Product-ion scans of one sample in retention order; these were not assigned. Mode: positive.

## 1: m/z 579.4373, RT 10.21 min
  321.1720/2
  323.1883/7
  324.1914/2
  325.2044/2
  577.4219/4
  579.4377/100

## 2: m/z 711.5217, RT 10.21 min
  151.0513/8
  163.0520/10
  165.0680/17
  177.0685/10
  203.0869/10
  273.1710/10
  283.1563/15
  301.1680/27
  333.1953/100
  334.1999/23

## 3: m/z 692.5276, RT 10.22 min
  374.2936/22
  438.2991/47
  558.4835/38
  559.4808/19
  628.5267/29
  629.5344/18
  689.5228/40
  690.5068/21
  690.5423/24
  692.5275/100

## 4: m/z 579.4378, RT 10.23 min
  321.1713/3
  323.1868/6
  324.1909/2
  325.2011/1
  577.4213/3
  579.4373/100

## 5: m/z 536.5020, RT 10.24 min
  250.2376/9
  262.2384/100
  263.2421/21
  280.2503/17
  281.2526/4

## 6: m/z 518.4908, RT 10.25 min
  250.2375/7
  256.2517/6
  262.2382/100
  263.2420/23
  280.2504/23
  281.2520/4

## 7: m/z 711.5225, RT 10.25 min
  151.0497/9
  163.0527/14
  165.0677/21
  177.0682/9
  203.0849/11
  273.1711/9
  283.1562/14
  301.1675/28
  333.1957/100
  334.2021/22

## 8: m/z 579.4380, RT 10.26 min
  95.0163/1
  321.1713/1
  323.1873/16
  324.1907/4
  325.2033/2
  327.2178/1
  577.4211/3
  579.4374/100

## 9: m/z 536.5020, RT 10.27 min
  250.2364/9
  256.2490/5
  262.2389/100
  263.2427/25
  280.2492/20
  281.2531/4
  282.2681/4

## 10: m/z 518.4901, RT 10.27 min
  121.0724/9
  250.2363/15
  261.1684/16
  262.1718/11
  262.2383/100
  263.2410/37
  280.2519/28
  515.3538/17
  515.3926/11
  516.3635/16

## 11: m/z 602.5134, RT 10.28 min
  175.0883/7
  343.1794/11
  343.2138/36
  344.2200/14
  345.1952/6
  345.2280/8
  347.2119/8
  599.4615/100
  599.5331/6
  600.4650/56

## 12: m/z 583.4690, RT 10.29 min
  323.1875/3
  324.1920/4
  325.2027/9
  326.2083/2
  327.2188/6
  328.2194/2
  329.1984/1
  580.4415/24
  581.4519/31
  583.4682/100

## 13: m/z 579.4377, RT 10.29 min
  135.0901/2
  321.1718/4
  323.1869/24
  324.1908/6
  325.2045/8
  326.2074/1
  327.2181/3
  577.4232/12
  577.4761/2
  579.4375/100

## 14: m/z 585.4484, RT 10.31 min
  326.2089/1
  327.2178/3
  329.1991/1
  582.4548/6
  583.4680/19
  585.4485/100

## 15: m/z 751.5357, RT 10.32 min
  184.0535/2
  313.2618/2
  361.2655/6
  392.2906/1
  495.2907/7
  496.2914/2
  497.3038/14
  498.3061/4
  749.5672/1
  751.5350/100

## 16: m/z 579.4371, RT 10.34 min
  107.0559/1
  323.1878/9
  324.1908/2
  325.2010/1
  577.4189/1
  579.4371/100

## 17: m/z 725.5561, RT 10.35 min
  469.3098/34
  470.3141/7
  579.4367/1
  593.5101/2
  685.4339/4
  686.4445/2
  722.5675/2
  723.5871/2
  725.5553/100

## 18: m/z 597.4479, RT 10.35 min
  339.1850/18
  340.1862/4
  341.2001/51
  342.2037/13
  343.2135/10
  469.3607/15
  470.3606/5
  594.4564/4
  595.4337/100
  597.4481/97

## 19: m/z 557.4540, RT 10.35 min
  133.0736/72
  145.0757/47
  149.0708/54
  157.0787/56
  159.0930/100
  161.1102/58
  283.1919/76
  303.2173/52
  555.4390/88
  557.4468/71

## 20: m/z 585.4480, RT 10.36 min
  325.1992/4
  326.2058/7
  327.2196/10
  328.2238/4
  329.1995/6
  329.2348/5
  582.4522/57
  583.4663/100
  585.4487/58

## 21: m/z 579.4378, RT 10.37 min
  121.0719/1
  133.0738/1
  323.1878/10
  324.1901/2
  325.2040/2
  327.2221/1
  577.4230/2
  579.4375/100

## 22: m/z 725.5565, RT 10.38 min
  347.2087/2
  469.3102/36
  470.3115/7
  593.5178/4
  662.5459/2
  685.4388/10
  686.4396/3
  722.5558/5
  723.5867/6
  725.5557/100

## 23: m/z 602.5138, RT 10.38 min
  109.0705/5
  343.1759/4
  343.2144/24
  344.2185/10
  345.1912/5
  345.2316/6
  539.4406/6
  599.4640/100
  599.5437/7
  600.4688/60

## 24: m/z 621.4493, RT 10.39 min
  365.2001/17
  393.9643/6
  477.9855/9
  540.0027/26
  558.0159/11
  561.4269/100
  562.4319/41
  563.4334/12
  619.5261/14
  621.4502/65

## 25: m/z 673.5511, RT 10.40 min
  137.0431/3
  179.0571/3
  415.2399/2
  417.3042/45
  418.3069/12
  611.4660/2
  612.4654/2
  670.5057/5
  671.4926/14
  673.5504/100

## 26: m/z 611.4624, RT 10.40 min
  353.1977/2
  355.2156/20
  356.2177/5
  357.2309/7
  608.4394/7
  608.6675/6
  609.3403/3
  609.4457/11
  609.6747/3
  611.4648/100

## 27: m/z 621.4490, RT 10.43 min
  363.2792/14
  365.1999/100
  366.2032/27
  477.9838/16
  540.0051/52
  558.0154/14
  561.4252/34
  562.4281/13
  619.5262/21
  621.4495/90

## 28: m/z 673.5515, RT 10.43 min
  161.1091/4
  237.0956/3
  381.3448/7
  417.3023/45
  418.3028/11
  604.5338/4
  670.5350/4
  670.5800/5
  671.4890/22
  673.5469/100

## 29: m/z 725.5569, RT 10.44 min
  104.0760/2
  347.2098/2
  469.3095/34
  470.3128/9
  593.5117/3
  685.4358/5
  686.4374/2
  722.5682/3
  723.5646/4
  725.5559/100

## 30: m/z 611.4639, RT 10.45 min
  353.1997/3
  355.2151/19
  356.2190/4
  357.2278/4
  358.2360/1
  608.4227/9
  608.6691/2
  609.3402/2
  609.4326/8
  611.4634/100

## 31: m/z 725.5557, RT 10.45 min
  337.2607/2
  469.3097/32
  470.3122/8
  495.2632/1
  551.3274/2
  593.5077/2
  685.4372/3
  722.5620/4
  723.5704/3
  725.5565/100

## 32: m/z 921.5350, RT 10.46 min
  583.2088/10
  625.2198/42
  626.2228/16
  627.2207/14
  642.2231/23
  643.2316/100
  644.2334/44
  645.2291/40
  646.2337/10
  921.5337/38

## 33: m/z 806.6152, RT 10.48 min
  184.0513/3
  803.6191/2
  804.6379/1
  806.6149/100

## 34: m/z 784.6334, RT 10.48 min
  259.2267/20
  276.2549/100
  277.2582/25
  294.2659/13
  328.3115/21
  424.3736/15
  586.5548/32
  587.5580/18
  604.5656/19
  766.6219/14

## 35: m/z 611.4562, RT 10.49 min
  307.1918/6
  327.2180/4
  353.1981/4
  355.2157/12
  356.2177/4
  357.2318/14
  608.4369/7
  609.3408/6
  609.4481/13
  611.4492/100

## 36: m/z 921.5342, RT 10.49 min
  583.2104/8
  625.2221/32
  626.2229/15
  627.2200/11
  642.2261/14
  643.2322/100
  644.2335/41
  645.2296/33
  646.2347/14
  921.5330/33

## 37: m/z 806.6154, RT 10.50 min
  184.0506/1
  496.3211/1
  803.6234/1
  804.6190/1
  806.6154/100

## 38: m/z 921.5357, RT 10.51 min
  583.2123/5
  625.2189/35
  626.2247/18
  627.2236/13
  642.2263/12
  643.2327/100
  644.2335/39
  645.2316/31
  646.2335/11
  921.5324/32

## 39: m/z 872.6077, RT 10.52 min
  104.0761/10
  132.0739/7
  806.6154/100
  807.6192/53
  808.6236/12
  828.5947/5
  869.5908/4
  869.7139/5
  872.6080/77

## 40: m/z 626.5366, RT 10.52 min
  84.9941/23
  311.2099/16
  367.2135/16
  565.4553/16
  623.0290/36
  623.4621/73
  624.0361/15
  624.4725/43
  624.5156/59
  626.5333/100

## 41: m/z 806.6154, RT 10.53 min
  184.0513/1
  359.0200/1
  376.3101/1
  496.3270/1
  803.6179/1
  804.5504/1
  804.5860/1
  804.6472/1
  804.6920/1
  806.6152/100

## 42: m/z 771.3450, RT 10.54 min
  163.9848/2
  184.0520/2
  485.1071/2
  511.3209/2
  731.4985/2
  767.5668/3
  768.5712/5
  769.5754/3
  769.6348/7
  771.3445/100

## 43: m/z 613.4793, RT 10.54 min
  355.2160/11
  357.2312/26
  358.2342/5
  359.2249/2
  359.2438/2
  610.4528/3
  611.4611/32
  613.4785/100

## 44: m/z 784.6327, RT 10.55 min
  259.2277/20
  276.2554/100
  328.3097/26
  394.3570/11
  424.3725/25
  586.5532/38
  587.5556/13
  588.5691/11
  604.5646/15
  766.6208/14

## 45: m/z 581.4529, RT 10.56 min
  323.1854/8
  324.1894/1
  325.2033/23
  326.2062/5
  327.2185/3
  537.4595/2
  578.4316/1
  578.5848/1
  579.4372/16
  581.4526/100

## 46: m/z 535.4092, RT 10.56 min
  95.0164/8
  107.0546/3
  121.0714/3
  149.0715/6
  159.0951/3
  264.2545/11
  282.2681/4
  307.1921/26
  308.1923/6
  535.4092/100

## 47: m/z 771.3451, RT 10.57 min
  163.9842/12
  184.0517/44
  511.3236/31
  512.3247/21
  731.4996/28
  767.5708/53
  768.5713/68
  769.5789/39
  769.6312/100
  771.3447/100

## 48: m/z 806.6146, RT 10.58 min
  128.1146/2
  157.0264/2
  165.0678/2
  175.0400/3
  184.0520/7
  237.0942/2
  803.6063/6
  804.6154/4
  804.6839/2
  806.6155/100

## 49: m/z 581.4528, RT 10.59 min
  323.1886/6
  325.2036/27
  326.2070/6
  327.2177/2
  578.5880/1
  579.4365/17
  579.5940/1
  581.4524/100

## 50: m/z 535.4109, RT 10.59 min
  95.0151/7
  252.2532/13
  264.2538/100
  265.2567/11
  282.2663/32
  307.1914/17
  533.3851/5
  535.4113/66

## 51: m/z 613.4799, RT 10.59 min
  283.2505/4
  340.3064/7
  355.2133/18
  357.2322/25
  359.2184/7
  360.2191/4
  610.4557/7
  611.3270/4
  611.4656/64
  613.4798/100

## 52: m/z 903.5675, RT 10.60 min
  537.2487/15
  538.2563/30
  539.2588/13
  565.2424/23
  607.2556/15
  625.2657/90
  626.2696/37
  885.5580/28
  886.5593/18
  903.5684/100

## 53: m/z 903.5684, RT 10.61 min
  537.2490/23
  538.2546/39
  539.2568/14
  565.2440/35
  607.2542/21
  625.2654/100
  626.2687/41
  885.5588/27
  886.5634/16
  903.5673/99

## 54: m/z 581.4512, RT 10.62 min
  282.2673/3
  323.1869/12
  325.2018/22
  326.2069/5
  327.1797/5
  327.2155/5
  578.5900/4
  579.3188/3
  579.4377/31
  581.4428/100

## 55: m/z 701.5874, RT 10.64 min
  97.0682/48
  147.0924/43
  161.1100/42
  187.1285/35
  201.1445/37
  255.1964/46
  311.2611/66
  319.1755/100
  409.3754/63
  699.5425/48

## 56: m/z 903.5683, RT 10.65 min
  537.2450/17
  538.2516/32
  539.2566/20
  565.2449/31
  581.2720/17
  625.2638/86
  626.2680/43
  885.5575/36
  886.5602/20
  903.5633/100

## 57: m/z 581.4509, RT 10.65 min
  323.1855/27
  324.1888/5
  325.2031/25
  326.2045/5
  327.2184/8
  578.4455/4
  579.4365/58
  579.5812/4
  579.6639/4
  581.4526/100

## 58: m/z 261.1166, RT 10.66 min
  105.0404/6
  123.0523/6
  131.0587/6
  133.0748/6
  134.0687/7
  147.0892/6
  161.0690/6
  261.1150/100

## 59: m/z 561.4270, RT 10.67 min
  95.0165/6
  196.0739/8
  307.1905/16
  308.1948/5
  310.3054/4
  558.4573/8
  559.3901/6
  559.4634/13
  559.5144/19
  561.4247/100

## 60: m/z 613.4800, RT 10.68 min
  340.3122/4
  355.2138/7
  356.2222/3
  357.2313/24
  358.2352/6
  359.2216/4
  610.4761/4
  611.3483/3
  611.4637/24
  613.4785/100

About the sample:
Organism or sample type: Sarcophyton glaucum
Mass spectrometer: maXis
Strain: S. glaucum clade F
Method: C18 reverse phase, ESI positive, maXis
Latitude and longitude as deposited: 7.27 N, 134.53 E
Material: soft coral crude extract
Extract: dichloromethane-methanol (1:1)
Setting: Short Drop-Off
Project: Sarcophyton coral samples from Palau
Accession: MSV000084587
